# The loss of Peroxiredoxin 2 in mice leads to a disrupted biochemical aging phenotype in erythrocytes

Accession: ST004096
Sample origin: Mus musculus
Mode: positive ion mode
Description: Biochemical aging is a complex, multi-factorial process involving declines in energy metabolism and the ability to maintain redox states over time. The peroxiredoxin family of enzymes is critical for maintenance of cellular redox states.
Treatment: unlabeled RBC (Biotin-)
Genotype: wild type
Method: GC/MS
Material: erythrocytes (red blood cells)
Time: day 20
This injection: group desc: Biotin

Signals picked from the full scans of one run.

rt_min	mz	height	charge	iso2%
16.78	356.1	7.3e4	-	-
16.78	401.1	6.5e4	-	-
16.79	145.2	7.3e4	-	-
16.79	266.2	6.6e4	-	-
16.80	204.5	1.1e5	-	-
16.80	80.9	6.8e4	-	-
16.80	205.1	1.5e5	-	-
16.80	177.0	1.3e5	-	-
16.80	195.3	7.4e4	-	-
16.80	414.9	7.2e4	-	-
16.80	210.2	8.0e4	-	-
16.81	429.5	7.3e4	-	-
16.81	97.3	7.2e4	-	-
16.81	265.1	1.5e5	-	-
16.82	197.2	7.4e4	-	-
16.82	103.0	6.7e4	-	-
16.82	328.1	1.8e5	-	-
16.82	190.6	7.4e4	-	-
16.82	117.1	7.0e4	-	-
16.82	339.6	6.8e4	-	-
16.83	503.3	7.1e4	-	-
16.83	357.1	1.3e5	-	-
16.83	89.0	7.9e4	1	-
16.83	78.0	7.5e4	-	-
16.83	268.0	7.3e4	-	-
16.83	190.2	6.7e4	-	-
16.84	204.0	6.9e4	-	-
16.84	279.5	6.8e4	-	-
16.84	219.2	6.6e4	-	-
16.84	131.9	6.5e4	-	-
16.85	415.2	1.1e5	1	-
16.85	59.1	1.0e5	-	-
16.85	146.4	1.3e5	-	-
16.85	340.1	1.1e5	-	-
16.87	163.0	9.9e4	-	-
16.88	132.0	6.6e4	-	-
16.88	72.3	1.8e5	-	-
16.88	265.3	1.0e5	-	-
16.88	401.0	7.1e4	-	-
16.89	415.0	9.9e4	-	-
16.89	266.9	2.6e5	-	-
16.89	284.1	8.0e4	-	-
16.89	431.2	7.2e4	-	-
16.90	205.3	1.4e5	-	-
16.90	197.2	8.7e4	-	-
16.90	194.2	8.2e4	-	-
16.90	96.7	7.2e4	-	-
16.91	340.2	1.3e5	-	-
16.92	266.1	9.5e4	-	-
16.92	401.1	6.7e4	-	-
16.92	117.2	7.0e4	-	-
16.92	430.2	8.6e4	-	-
16.93	295.2	6.9e4	-	-
16.93	205.8	1.9e5	-	-
16.93	95.2	9.2e4	-	-
16.94	326.1	1.2e5	-	-
16.94	134.1	9.3e4	-	-
16.94	279.5	8.4e4	-	-
16.94	146.0	8.3e4	-	-
16.95	204.8	1.6e5	-	-
16.95	220.3	6.8e4	-	-
16.95	221.5	9.7e4	-	-
16.95	401.2	9.0e4	-	-
16.95	203.8	7.1e4	-	-
16.95	280.3	1.4e5	-	-
16.95	356.3	1.3e5	-	-
16.96	72.0	1.3e5	-	-
16.96	327.4	7.6e4	-	-
16.96	190.3	9.6e4	-	-
16.97	269.2	9.8e4	-	-
16.97	219.2	8.7e4	-	-
16.97	266.6	9.5e4	-	-
16.97	295.2	8.3e4	-	-
16.97	251.1	1.0e5	-	-
16.98	248.8	9.0e4	-	-
16.98	357.1	7.3e4	1	-
16.98	195.2	6.5e4	-	-
16.98	132.1	6.5e4	-	-
16.98	165.1	7.1e4	-	-
16.98	121.0	6.8e4	-	-
16.99	280.0	1.0e5	-	-
16.99	249.1	9.3e4	-	-
16.99	71.3	7.6e4	-	-
17.00	132.6	1.0e5	-	-
17.00	204.3	7.1e4	-	-
17.01	253.2	7.4e4	-	-
17.01	268.0	6.4e4	-	-
17.02	401.2	6.6e4	-	-
17.02	176.1	7.1e4	-	-
17.02	489.1	6.5e4	1	21
17.03	71.4	7.5e4	-	-
17.03	87.4	7.2e4	-	-
17.03	279.5	6.8e4	-	-
17.03	72.3	2.5e5	-	-
17.03	280.3	1.1e5	-	-
17.03	400.5	6.9e4	-	-
17.03	96.8	6.5e4	-	-
17.04	194.2	6.6e4	-	-
17.04	190.5	8.1e4	-	-
17.05	149.1	1.0e5	-	-
17.05	219.1	7.9e4	-	-
17.05	177.1	1.2e5	-	-
17.05	189.7	8.4e4	-	-
17.06	430.2	1.3e5	-	-
17.06	236.9	7.0e4	-	-
17.06	72.0	9.6e4	-	-
17.06	134.1	8.6e4	-	-
17.07	117.1	8.3e4	-	-
17.07	132.1	7.3e4	-	-
17.07	179.1	6.9e4	-	-
17.07	103.0	6.9e4	-	-
17.07	428.8	1.3e5	-	-
17.08	96.1	2.7e5	-	-
17.08	431.2	7.5e4	-	-
17.08	205.1	1.6e5	-	-
17.08	146.5	9.6e4	-	-
17.08	355.9	8.5e4	-	-
17.09	325.2	1.4e5	-	-
17.09	266.1	1.3e5	-	-
17.10	72.3	2.0e5	-	-
17.10	249.1	1.0e5	-	-
17.10	145.5	7.0e4	-	-
17.10	221.3	1.6e5	-	-
17.10	59.1	1.1e5	-	-
17.11	280.6	2.3e5	-	-
17.11	326.0	8.9e4	-	-
17.11	343.6	6.7e4	-	-
17.12	415.1	9.6e4	-	-
17.13	146.3	1.2e5	-	-
17.13	326.5	1.0e5	-	-
17.13	431.3	7.6e4	-	-
17.13	222.1	6.5e4	-	-
17.14	401.0	6.9e4	-	-
17.14	77.0	7.0e4	-	-
17.14	340.2	1.1e5	-	-
17.14	220.7	8.6e4	-	-
17.15	279.4	1.0e5	-	-
17.15	252.4	7.9e4	-	-
17.15	132.7	1.9e5	-	-
17.15	264.8	9.4e4	-	-
17.16	326.2	1.3e5	-	-
17.16	96.9	7.1e4	-	-
17.16	105.2	6.5e4	-	-
17.17	415.3	1.1e5	-	-
17.17	279.9	1.1e5	-	-
17.17	280.4	1.7e5	-	-
17.17	343.1	1.8e5	1	-
17.17	431.1	9.7e4	-	-
17.17	268.0	8.3e4	-	-
17.18	77.9	6.7e4	-	-
17.19	324.3	8.2e4	-	-
17.19	239.2	6.7e4	1	-
17.19	190.5	9.0e4	-	-
17.19	203.2	7.8e4	-	-
17.19	71.7	6.7e4	-	-
17.20	204.8	1.5e5	-	-
17.20	430.2	1.2e5	-	-
17.20	356.1	9.1e4	-	-
17.20	219.2	8.0e4	-	-
17.20	95.8	1.5e5	-	-
17.21	325.0	1.6e5	-	-
17.21	146.2	8.8e4	-	-
17.21	328.0	6.8e4	-	-
17.21	266.5	6.7e4	-	-
17.21	179.1	6.6e4	-	-
17.21	145.1	6.5e4	-	-
17.22	265.1	1.4e5	-	-
17.22	145.5	6.7e4	-	-
17.22	72.3	2.2e5	-	-
17.22	340.5	1.6e5	-	-
17.22	204.4	1.1e5	-	-
17.22	163.1	1.1e5	-	-
17.22	339.6	7.8e4	-	-
17.23	210.2	8.9e4	-	-
17.24	195.0	7.3e4	-	-
17.24	223.2	6.6e4	-	-
17.24	279.6	7.2e4	-	-
17.25	132.7	1.4e5	-	-
17.25	119.0	1.1e5	-	-
17.25	268.1	8.7e4	-	-
17.25	134.1	7.8e4	-	-
17.26	72.3	2.0e5	-	-
17.26	280.4	1.7e5	-	-
17.26	430.2	1.0e5	-	-
17.26	251.1	9.5e4	-	-
17.26	356.3	7.9e4	-	-
17.26	97.0	6.6e4	-	-
17.26	55.2	6.5e4	-	-
17.27	205.5	1.6e5	-	-
17.27	132.1	7.0e4	-	-
17.29	204.0	7.5e4	-	-
17.29	340.1	7.2e4	-	-
17.29	146.6	2.3e5	-	-
17.29	248.8	7.7e4	-	-
17.30	135.0	1.5e5	-	-
17.30	431.2	8.8e4	-	-
17.30	339.2	6.7e4	-	-
17.30	325.1	2.6e5	-	-
17.30	71.9	9.9e4	-	-
17.31	280.3	1.5e5	-	-
